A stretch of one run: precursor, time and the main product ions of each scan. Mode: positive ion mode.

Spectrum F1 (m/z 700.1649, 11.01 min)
mz,intensity
697.4761,343
696.9674,365
679.4645,787
665.4479,839
621.4209,769
607.4036,619
563.3785,794
549.3654,586
547.3658,427
525.3560,425
518.3474,523
505.3393,787
496.3359,456
491.3239,711
489.3240,636
467.3136,601
460.8071,343
460.3058,721
447.2970,911
438.7945,359
438.2931,615
433.2816,863
431.7876,322
431.2843,750
409.2707,579
402.2642,584
389.2555,740
380.2505,429
375.2393,526
373.2422,341
233.1793,380
175.1392,696
157.1283,410
117.0979,999
99.0881,378

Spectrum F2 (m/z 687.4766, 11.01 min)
mz,intensity
687.4761,999
680.4666,48
679.4637,134
668.1281,41
667.7947,71
667.4595,68
622.4260,42
621.4216,110
583.3980,37
564.3819,42
563.3796,94
554.3754,57
525.8571,52
525.3563,75
506.3423,34
505.3388,112
496.8348,58
496.3346,98
467.8152,64
467.3134,127
447.2975,137
438.7934,62
438.2929,132
409.7725,58
409.2717,118
389.2555,106
380.7524,36
380.2510,75
371.2454,48
351.2299,53
313.2039,53
233.1804,38
186.1302,45
175.1391,48
157.1112,34
117.0977,81

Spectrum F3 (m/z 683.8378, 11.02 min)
mz,intensity
682.2055,253
682.1357,999
681.9564,188
681.4671,213
680.4675,286
679.4634,640
622.4241,217
621.4219,585
583.3953,163
563.3814,511
554.3760,224
525.8561,181
525.3553,362
506.3423,177
505.3374,594
496.8365,251
496.3341,483
467.8162,256
467.3130,576
448.3002,179
447.2967,776
438.7939,249
438.2928,598
409.7735,257
409.2720,600
389.2545,559
380.2509,389
371.2450,222
351.2301,254
331.2130,182
313.2034,190
233.1802,195
186.1300,190
175.1386,310
157.1276,168
117.0975,354

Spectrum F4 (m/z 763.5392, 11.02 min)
mz,intensity
760.8514,631
760.5163,999
760.1851,882
759.8495,403
739.4884,486
737.5032,535
716.4937,339
681.4418,392
679.4647,702
623.4046,377
621.4210,492
563.3807,603
555.3636,360
526.3475,513
525.3556,340
507.3179,330
505.3365,515
497.3266,505
496.3344,373
468.3053,461
467.3116,409
449.2753,378
447.2961,526
439.2819,489
438.2914,519
410.2613,491
409.2725,441
391.2359,358
389.2549,437
233.1801,444
175.1395,819
157.1293,460
117.0975,970
115.0825,466
99.0872,495
87.0525,414

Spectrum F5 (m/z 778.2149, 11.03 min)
mz,intensity
775.1945,311
774.8602,370
774.5258,368
737.5038,432
725.4692,400
679.4655,466
667.4327,323
621.4191,439
577.3785,359
563.3784,428
548.8618,249
548.3590,303
525.3558,286
519.3373,480
505.3379,445
496.3328,287
490.8186,259
490.3153,349
467.3135,326
461.2961,398
447.2968,609
438.2918,440
432.2763,386
409.2706,275
403.2574,309
389.2549,380
380.2514,253
377.2174,312
233.1802,467
186.1295,306
175.1387,589
157.1285,507
117.0984,999
115.0820,414
99.0875,424
87.0518,259

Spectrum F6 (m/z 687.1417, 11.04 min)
mz,intensity
687.1420,999
680.4684,37
679.4636,92
667.7942,23
667.4587,22
622.4235,28
621.4218,83
583.3984,23
564.3826,21
563.3790,76
554.3768,34
525.8572,27
525.3553,51
505.3376,81
496.8362,40
496.3337,60
467.8141,42
467.3132,79
448.3016,25
447.2968,88
438.7935,38
438.2923,87
409.7740,29
409.2712,79
389.2552,81
380.7528,23
380.2502,52
371.2455,27
351.2302,28
331.2148,26
313.2030,29
233.1799,22
186.1301,29
175.1387,37
117.0978,47
99.0877,21

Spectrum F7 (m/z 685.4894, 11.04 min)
mz,intensity
682.8036,428
682.4677,743
682.1354,446
680.4678,343
679.4625,999
622.4247,293
621.4211,808
564.3832,287
563.3788,804
554.3760,337
525.8565,254
525.3561,447
506.3419,240
505.3383,930
496.8361,333
496.3346,646
467.8146,353
467.3127,751
448.2994,220
447.2956,957
438.7928,336
438.2925,699
409.7740,336
409.2719,692
389.2547,734
380.7531,224
380.2509,501
371.2445,264
351.2297,258
331.2133,261
313.2036,270
233.1801,300
186.1298,261
175.1392,467
157.1102,225
117.0980,596

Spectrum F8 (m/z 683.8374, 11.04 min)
mz,intensity
682.1339,588
681.4681,284
681.2158,209
680.4683,341
679.4632,959
622.4249,277
621.4205,733
583.3969,217
563.3810,715
554.3765,331
525.8574,279
525.3560,512
506.3407,210
505.3383,852
496.8348,313
496.3341,697
467.8141,372
467.3134,816
448.3009,268
447.2969,999
438.7943,393
438.2931,933
409.7733,323
409.2714,747
389.2549,782
380.7505,213
380.2500,561
371.2462,321
351.2295,267
331.2145,243
313.2028,290
233.1803,236
186.1302,267
175.1386,417
157.1284,259
117.0980,534

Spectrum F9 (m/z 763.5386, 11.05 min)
mz,intensity
760.5172,460
760.1815,483
759.8518,368
739.4867,504
737.5028,563
681.4422,342
679.4620,577
623.4005,331
621.4216,540
584.3867,305
563.3804,521
555.3682,466
526.3461,511
505.3362,596
497.8248,341
497.3303,502
496.3332,424
468.3043,595
467.3112,414
449.2751,300
447.2962,518
439.2823,500
438.2936,483
410.2604,366
409.2705,375
391.2356,397
389.2540,432
380.2496,375
233.1800,446
186.1297,350
175.1395,778
157.1285,566
117.0979,999
115.0819,401
99.0875,541
87.0518,296

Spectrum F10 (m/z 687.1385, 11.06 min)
mz,intensity
687.1390,999
680.4648,35
679.4611,88
622.4229,25
621.4185,80
583.3934,20
564.3807,22
563.3765,67
554.8751,18
554.3724,34
525.8550,24
525.3523,51
506.3400,20
505.3360,71
496.8340,34
496.3316,59
467.8138,35
467.3116,76
448.2986,21
447.2946,87
438.7926,40
438.2908,83
409.7710,30
409.2701,69
389.2535,64
380.7509,19
380.2490,51
371.2443,26
351.2273,29
331.2125,23
313.2021,30
233.1790,21
186.1295,27
175.1382,32
157.1091,19
117.0974,47

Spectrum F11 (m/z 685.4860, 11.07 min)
mz,intensity
682.4638,391
680.4648,365
679.4612,958
622.4226,302
621.4194,827
583.3949,202
564.3812,229
563.3770,755
554.3726,304
525.8541,209
525.3518,384
506.3394,200
505.3364,825
496.8338,284
496.3324,579
467.8128,361
467.3115,732
448.2978,227
447.2950,999
438.7913,340
438.2904,699
409.7711,278
409.2694,616
389.2539,760
380.7514,212
380.2492,445
371.2439,260
351.2278,233
331.2135,259
313.2018,269
233.1789,308
186.1297,296
175.1379,472
157.1275,219
157.1092,192
117.0976,544

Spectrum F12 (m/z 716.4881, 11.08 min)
mz,intensity
716.4898,999
714.4866,29
714.2360,44
713.9809,30
709.4736,38
679.4592,49
665.4411,29
651.4274,38
621.4190,48
593.3887,32
563.3771,39
511.3394,27
505.3349,43
496.3303,44
491.3198,30
489.3221,29
482.8210,26
482.3160,50
477.3036,29
467.3111,47
460.3041,32
453.2960,48
447.2956,65
438.2895,46
433.2803,36
431.2835,42
424.2777,48
419.2643,43
409.2693,48
402.2629,31
395.2549,35
389.2533,48
380.2485,36
175.1380,37
157.1282,28
117.0976,62

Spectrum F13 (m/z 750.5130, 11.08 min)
mz,intensity
750.5125,999
737.5037,37
701.8148,22
695.4537,24
679.4606,42
637.4153,24
621.4183,36
591.3900,22
563.3770,33
562.3698,30
533.8518,21
533.3502,34
505.3368,40
504.8322,23
504.3299,39
496.3318,34
475.3085,44
467.8122,20
467.3120,36
463.2880,21
447.2937,44
446.7893,22
446.2875,41
438.2917,36
417.2669,35
409.2706,31
405.2493,26
389.2532,38
388.2465,27
380.2487,30
347.2091,20
233.1785,23
175.1381,37
157.1275,29
117.0971,50
99.0875,33

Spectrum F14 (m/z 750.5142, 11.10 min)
mz,intensity
750.5137,999
737.5031,43
695.4565,30
679.4603,38
637.4153,23
621.4178,41
591.3944,22
579.3744,23
563.3777,34
562.3732,29
533.8528,22
533.3486,34
525.3549,24
505.3364,42
504.8317,24
504.3296,41
496.3329,31
475.8110,24
475.3100,44
467.3120,42
453.2961,21
447.2954,45
446.2890,36
438.2903,38
417.2696,37
409.2706,34
405.2489,28
389.2542,31
388.2481,32
380.2488,24
233.1794,24
186.1296,27
175.1387,36
157.1284,29
117.0977,53
99.0870,25

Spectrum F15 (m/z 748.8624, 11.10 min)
mz,intensity
745.8430,484
745.5055,474
737.5037,696
701.8167,335
695.4582,534
679.4605,678
637.4128,470
621.4195,512
591.3958,344
563.3774,665
562.3732,419
533.3515,415
525.3527,382
505.3363,685
504.8310,373
504.3308,637
496.3307,467
475.8098,363
475.3097,528
467.3122,521
463.2896,455
447.2940,684
446.2902,559
438.2908,512
417.2691,441
409.2691,430
405.2487,423
389.2537,507
388.2477,412
380.2519,335
233.1806,456
175.1386,807
157.1285,575
117.0978,999
115.0815,342
99.0869,415

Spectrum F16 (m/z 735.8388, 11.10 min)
mz,intensity
735.8387,999
716.1559,28
709.4733,49
687.1389,45
686.8101,31
679.4626,41
651.4309,35
621.4167,38
593.3893,29
563.3793,45
554.3739,26
540.3585,35
535.3499,26
525.3538,25
511.3387,40
505.3336,37
496.3319,34
482.8173,29
482.3177,47
477.3055,36
467.3121,41
453.2978,55
447.2937,49
438.2914,54
424.2763,46
419.2646,33
409.2703,43
395.2572,38
389.2567,38
380.2491,31
366.2335,30
361.2246,30
175.1386,42
157.1277,27
117.0974,46
99.0879,25

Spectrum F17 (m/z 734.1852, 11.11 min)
mz,intensity
731.8369,368
731.5021,713
731.1654,999
730.8303,638
709.4688,323
687.4758,228
687.1384,425
686.8050,284
679.4582,367
651.4286,275
621.4186,376
593.3896,210
563.3792,341
540.3576,260
535.3497,245
525.3523,247
511.3397,316
505.3359,348
496.3317,255
482.3177,332
477.3050,218
467.3121,346
453.2962,325
447.2960,385
438.2932,330
424.2762,343
419.2620,258
409.2707,286
395.2550,211
389.2520,252
380.2491,259
233.1788,260
175.1380,406
157.1273,260
117.0983,451
115.0818,203

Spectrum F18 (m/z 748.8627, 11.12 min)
mz,intensity
745.8448,484
745.5066,476
738.5104,437
737.5042,743
695.4553,636
679.4618,720
637.4153,564
621.4199,731
579.3748,440
563.3764,679
533.3497,469
525.3532,545
521.3309,468
505.3369,782
504.3311,774
496.3346,525
475.3083,841
467.3115,552
463.2899,566
447.2947,825
446.2896,673
438.2916,708
417.2694,681
409.2713,620
405.2500,601
389.2556,544
388.2466,471
380.2500,391
347.2065,434
233.1801,480
186.1297,427
175.1388,804
157.1281,623
117.0976,999
115.0821,482
99.0877,621

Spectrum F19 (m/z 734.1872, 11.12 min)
mz,intensity
731.5012,708
731.1671,999
730.8327,799
709.4727,522
687.4747,376
687.1389,481
686.8057,583
679.4623,669
651.4313,519
621.4213,571
593.3895,427
563.3810,506
540.3613,418
535.3459,403
525.3567,420
511.3405,574
505.3378,558
496.3343,422
482.3182,656
477.3071,532
467.3130,588
453.2964,623
447.2968,699
438.2927,705
424.2766,553
419.2637,557
409.2715,420
395.2551,514
389.2544,463
380.2501,399
366.2349,390
233.1806,433
175.1389,726
157.1282,474
117.0974,850
115.0830,390

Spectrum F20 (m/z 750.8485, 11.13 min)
mz,intensity
750.8497,999
737.5029,59
695.4564,41
679.4610,48
621.4194,49
563.3796,51
562.8729,29
562.3699,56
533.3504,41
525.3561,30
521.3304,30
505.3373,55
504.8310,27
504.3305,59
496.3320,43
475.8114,32
475.3099,62
467.8140,28
467.3111,51
463.2900,31
460.3046,27
447.2950,61
446.7926,29
446.2889,50
438.2913,42
417.2670,49
409.2705,61
405.2505,35
389.2547,48
388.2485,45
380.2501,34
233.1801,37
175.1384,41
157.1282,35
117.0980,69
99.0877,33

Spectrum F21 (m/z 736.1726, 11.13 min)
mz,intensity
736.1743,999
709.4737,44
687.1407,52
679.4603,50
651.4294,48
621.4208,56
593.3896,37
569.3827,47
563.3766,47
554.3759,34
540.3602,62
525.3549,40
511.8407,39
511.3386,71
505.3381,47
496.3315,56
482.8185,38
482.3177,80
477.3082,47
467.8155,36
467.3112,59
453.7966,34
453.2977,78
447.2959,62
438.7938,36
438.2902,55
424.2758,66
419.2648,49
409.2716,52
395.2540,59
389.2536,50
380.2496,42
366.2335,36
361.2234,39
175.1386,49
117.0973,65

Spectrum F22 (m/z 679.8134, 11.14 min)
mz,intensity
622.4254,202
621.4220,712
564.3825,175
563.3793,780
554.3760,192
525.3539,309
506.3424,192
505.3380,839
496.8339,174
496.3333,424
467.8153,206
467.3134,521
448.2976,177
447.2972,999
438.7935,189
438.2916,659
429.2880,167
409.7745,205
409.2723,631
389.2545,667
380.2498,364
371.2457,222
351.2289,181
331.2141,307
313.2029,249
233.1797,328
215.1526,146
186.1298,271
175.1387,584
157.1281,265
157.1108,195
117.0976,598
115.0826,228
108.0927,148
99.0876,247
87.0514,198

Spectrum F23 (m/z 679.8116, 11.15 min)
mz,intensity
622.4229,188
621.4189,723
564.3813,166
563.3785,735
554.3724,235
525.8538,139
525.3532,316
506.3397,207
505.3376,823
496.8348,198
496.3331,542
467.8153,215
467.3107,596
448.2988,191
447.2956,999
438.7915,265
438.2913,634
429.2859,170
409.7732,175
409.2706,557
389.2541,757
380.2490,455
371.2443,226
351.2285,224
331.2134,242
313.2034,242
233.1795,296
186.1300,253
175.1383,483
157.1293,302
157.1096,162
117.0974,734
115.0822,220
108.0924,200
99.0871,227
87.0512,248

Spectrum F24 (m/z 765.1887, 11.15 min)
mz,intensity
765.1893,999
739.4815,40
737.5037,46
681.4398,30
679.4653,34
621.4199,49
613.4053,28
584.3842,32
563.3779,39
555.8680,28
555.3643,50
526.3468,40
525.3517,34
505.3368,45
497.8271,26
497.3234,47
496.8345,26
496.3315,36
468.3052,48
467.3103,43
447.2944,43
439.2834,52
438.7938,29
438.2898,41
410.2596,56
409.2690,52
391.2349,30
389.2513,30
381.2389,31
380.2491,36
233.1794,34
186.1302,28
175.1387,41
157.1273,35
117.0974,56
99.0873,31

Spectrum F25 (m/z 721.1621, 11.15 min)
mz,intensity
721.1636,999
718.9796,39
717.4950,30
702.1509,72
701.8159,148
701.4811,132
679.4617,58
665.4454,41
621.4221,49
607.4055,39
563.3766,33
549.3639,34
547.3666,31
525.3517,36
518.3470,47
505.3365,48
496.8319,30
496.3325,50
491.3203,39
489.3243,50
467.3126,48
460.3030,60
447.2963,71
438.7913,30
438.2922,50
433.2790,51
431.7869,31
431.2817,65
409.2712,58
402.2613,59
389.2554,45
380.2486,32
375.2397,34
175.1387,58
117.0974,69
99.0876,34

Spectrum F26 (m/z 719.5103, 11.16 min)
mz,intensity
717.4916,136
717.1609,393
716.8259,697
716.4907,999
716.1576,637
702.1484,101
701.8115,226
701.4777,175
679.4623,142
665.4470,138
621.4177,128
607.4054,100
563.3773,138
549.3643,88
547.3644,92
518.3477,96
505.3376,129
496.3314,119
491.3208,103
489.3222,121
467.3111,133
460.3044,133
447.2944,161
438.2902,151
433.2813,145
431.2814,111
409.2714,100
402.2618,105
389.2538,126
375.2395,116
233.1797,96
186.1285,101
175.1394,153
157.1278,96
117.0980,209
115.0818,82

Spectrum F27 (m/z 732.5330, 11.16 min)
mz,intensity
730.8290,511
709.4734,773
679.4628,906
651.4318,609
621.4193,756
593.3879,529
569.3783,510
563.3788,713
540.3598,677
535.3463,460
525.3552,529
511.3393,737
505.3364,820
496.3352,653
482.8192,546
482.3181,999
477.3063,562
467.8146,480
467.3111,711
453.7986,480
453.2981,998
447.2950,819
438.2913,910
424.2759,813
419.2648,560
409.2695,682
395.2552,671
389.2547,702
380.2491,482
366.2337,446
361.2231,472
233.1801,465
175.1388,777
157.1275,539
117.0979,918
115.0823,421

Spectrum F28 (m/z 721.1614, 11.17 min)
mz,intensity
721.1626,999
702.1478,38
701.8147,62
701.4803,72
679.4590,42
665.4481,38
621.4174,46
607.4001,39
576.3892,30
563.3773,36
549.3621,35
547.3664,30
525.3524,35
518.3455,40
505.3350,51
496.3330,43
491.3219,45
489.8245,29
489.3251,54
467.3122,48
460.3040,59
447.2946,64
438.7939,29
438.2901,58
433.2792,44
431.2833,60
409.2697,56
402.2628,36
389.2526,41
375.2363,37
233.1793,29
186.1291,33
175.1375,37
157.1278,31
117.0972,57
99.0868,35

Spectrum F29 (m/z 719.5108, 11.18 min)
mz,intensity
717.4950,204
717.1607,305
716.8246,668
716.4899,999
716.1558,683
701.8159,222
701.4805,258
679.4618,252
665.4446,211
621.4196,249
607.4073,216
563.3751,219
549.3618,179
547.3643,144
525.3552,144
518.3445,187
505.3356,264
496.3337,160
491.3195,187
489.3232,235
467.3143,251
460.3038,302
447.2945,315
438.2884,215
433.2806,215
431.2816,274
409.2704,223
402.2632,195
389.2530,248
380.2485,160
375.2380,177
233.1784,158
175.1388,261
157.1284,220
117.0970,346
115.0822,165

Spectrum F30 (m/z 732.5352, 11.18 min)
mz,intensity
709.4709,742
706.4872,472
687.1375,413
679.4613,801
651.4305,717
621.4202,636
598.3998,411
569.3783,423
563.3782,585
540.3597,691
535.3467,453
525.3531,550
511.3386,757
505.3344,699
496.3325,593
482.3158,999
477.3041,616
467.3118,627
453.7987,427
453.2953,872
447.2947,731
438.7943,395
438.2899,650
424.2755,826
419.2633,700
409.2696,749
395.2520,743
389.2544,774
380.2501,591
366.2347,402
361.2218,485
233.1794,475
175.1382,692
157.1269,422
117.0974,871
99.0871,438

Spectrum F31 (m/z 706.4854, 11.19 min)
mz,intensity
706.4868,999
703.7268,37
703.4835,90
703.2255,72
703.1513,57
702.9766,36
702.8206,116
688.1417,56
687.8085,123
687.4758,299
687.1386,482
686.8054,474
679.4589,104
622.4221,35
621.4195,89
563.3794,64
554.3700,48
525.8571,41
525.3524,71
505.3356,96
496.8378,41
496.3314,85
467.8151,58
467.3116,113
447.2947,104
438.7941,57
438.2907,105
409.2701,110
389.2556,77
380.2531,67
371.2442,41
342.2229,33
313.2010,38
186.1296,50
175.1379,51
117.0969,74

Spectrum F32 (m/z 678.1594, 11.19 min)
mz,intensity
675.4551,225
675.2020,565
674.9514,914
674.7015,999
674.4512,227
622.4243,128
621.4205,407
563.3766,417
554.3755,214
525.8536,130
525.3535,205
505.3372,480
496.8358,186
496.3295,361
467.8147,208
467.3113,443
448.3010,149
447.2964,569
438.7918,236
438.2920,402
409.7702,162
409.2713,425
389.2538,348
380.7520,127
380.2506,357
371.2436,145
351.2280,154
331.2152,132
313.2033,185
233.1777,245
175.1381,323
157.1276,162
117.0980,500
115.0827,131
108.0928,170
87.0524,150

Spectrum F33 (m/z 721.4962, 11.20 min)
mz,intensity
721.4956,999
701.8118,53
701.4807,53
679.4598,58
665.4413,44
621.4189,53
607.4024,43
563.3752,46
554.3742,39
549.3625,41
547.3641,50
525.3521,54
518.3450,57
505.3357,57
496.3318,56
491.3192,46
489.8268,38
489.3223,72
467.3104,66
460.8044,43
460.3040,66
447.2951,76
438.7922,40
438.2892,63
433.2773,57
431.7838,40
431.2832,80
409.2691,58
402.2623,52
389.2540,55
380.2494,49
375.2386,45
373.2411,42
175.1384,51
157.1273,40
117.0972,75

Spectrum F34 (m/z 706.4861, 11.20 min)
mz,intensity
706.4859,999
703.4760,57
703.2267,35
702.8162,47
687.8075,55
687.4733,149
687.1381,294
686.8057,279
679.4608,90
621.4180,80
583.3944,36
564.3822,33
563.3793,75
554.8741,34
554.3741,51
525.8524,35
525.3510,73
505.3356,89
496.8345,42
496.3328,86
467.8130,48
467.3118,102
447.2958,100
438.7932,59
438.2906,81
409.7725,36
409.2686,88
389.2515,80
380.2490,73
371.2450,45
351.2298,36
313.2018,36
186.1297,35
175.1381,39
157.1091,32
117.0974,67

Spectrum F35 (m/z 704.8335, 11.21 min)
mz,intensity
703.2259,52
703.1561,43
702.8181,133
702.4842,326
702.1488,679
701.8144,999
701.4803,658
687.4730,99
687.1382,175
686.8044,175
679.4593,93
621.4163,80
563.3773,76
525.3535,55
505.3358,87
496.3297,79
467.8120,44
467.3113,78
447.2963,84
438.2905,84
409.2689,79
389.2534,71
380.2486,63
175.1379,46
117.0971,67

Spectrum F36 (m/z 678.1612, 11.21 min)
mz,intensity
675.7008,118
675.4524,268
675.2015,671
674.9491,999
674.6995,927
674.4500,233
621.4188,311
583.3887,132
564.3806,117
563.3786,264
554.3769,135
525.3487,157
505.3357,365
496.8329,175
496.3315,405
467.8130,183
467.3102,401
448.2970,113
447.2941,476
438.7933,169
438.2923,430
409.7719,130
409.2691,344
389.2540,318
380.2487,265
371.2419,136
351.2274,139
313.2031,163
233.1794,202
186.1297,120
175.1380,258
157.1280,139
117.0974,435
108.0923,133
99.0867,111
87.0518,130

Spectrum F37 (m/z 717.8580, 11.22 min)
mz,intensity
716.1538,860
679.4600,690
665.4437,636
621.4199,626
607.4023,640
576.3888,391
563.3767,710
554.3743,367
549.3592,482
547.3653,521
525.3539,526
518.3456,611
505.3350,652
496.3305,658
491.3193,501
489.3222,728
467.8145,435
467.3111,822
460.8043,476
460.3021,799
447.2946,912
438.7911,413
438.2903,722
433.2793,583
431.2835,803
409.2704,801
402.2619,531
389.2526,565
380.2489,623
375.2378,519
373.2405,453
186.1288,432
175.1386,592
157.1278,398
117.0975,999
115.0813,373

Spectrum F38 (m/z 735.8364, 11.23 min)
mz,intensity
735.8368,999
709.4697,34
679.4592,42
651.4293,26
621.4193,36
593.3872,27
569.3774,21
563.3767,30
540.3564,30
525.3538,25
511.8373,22
511.3361,37
505.3362,36
496.3329,30
489.3238,21
482.8187,26
482.3153,43
477.3034,26
467.3109,39
460.3024,20
453.7986,22
453.2951,42
447.2945,43
438.2910,42
431.2805,22
424.2736,38
419.2628,30
409.2689,37
395.2534,34
389.2534,33
380.2477,23
361.2223,23
186.1292,24
175.1376,28
117.0974,45
99.0873,21

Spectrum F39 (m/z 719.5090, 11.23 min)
mz,intensity
716.8211,425
716.4908,769
716.1531,633
679.4597,851
665.4434,692
621.4183,663
607.4022,599
576.3861,424
563.3759,772
549.3615,544
547.3632,574
525.3538,440
518.3450,695
505.3353,809
496.3326,559
491.3213,797
489.3223,773
467.8127,430
467.3102,605
460.3035,881
447.2942,896
438.2910,787
433.2788,779
431.7852,400
431.2807,889
409.2701,720
402.2625,562
389.2526,851
380.2497,579
375.2377,531
373.2412,501
233.1783,477
175.1382,723
157.1275,436
117.0972,999
99.0873,442

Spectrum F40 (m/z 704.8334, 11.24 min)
mz,intensity
703.2248,69
702.8152,108
702.4822,285
702.1486,592
701.8136,999
701.4797,607
687.4722,99
687.1381,194
686.8033,239
680.4625,80
679.4589,204
621.4182,183
563.3776,193
554.3734,81
525.8542,68
525.3522,120
505.3363,187
496.8335,80
496.3305,144
467.8130,93
467.3122,160
447.2945,223
438.7902,97
438.2903,192
409.7704,75
409.2696,180
389.2528,152
380.2501,125
371.2439,64
331.2112,62
313.2014,62
233.1792,69
186.1295,69
175.1377,130
157.1272,82
117.0974,146

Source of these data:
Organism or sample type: Mus musculus
Acquired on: impact
Sample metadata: health: healthy; latitude and longitude as deposited: 32.84 N, 117.26 W; treatment: uninfected control; extract: 50% methanol; time: day 10 post-infection; infection phase: post; material: feces; method: LC-MS C18 positive ESI, maXis Impact
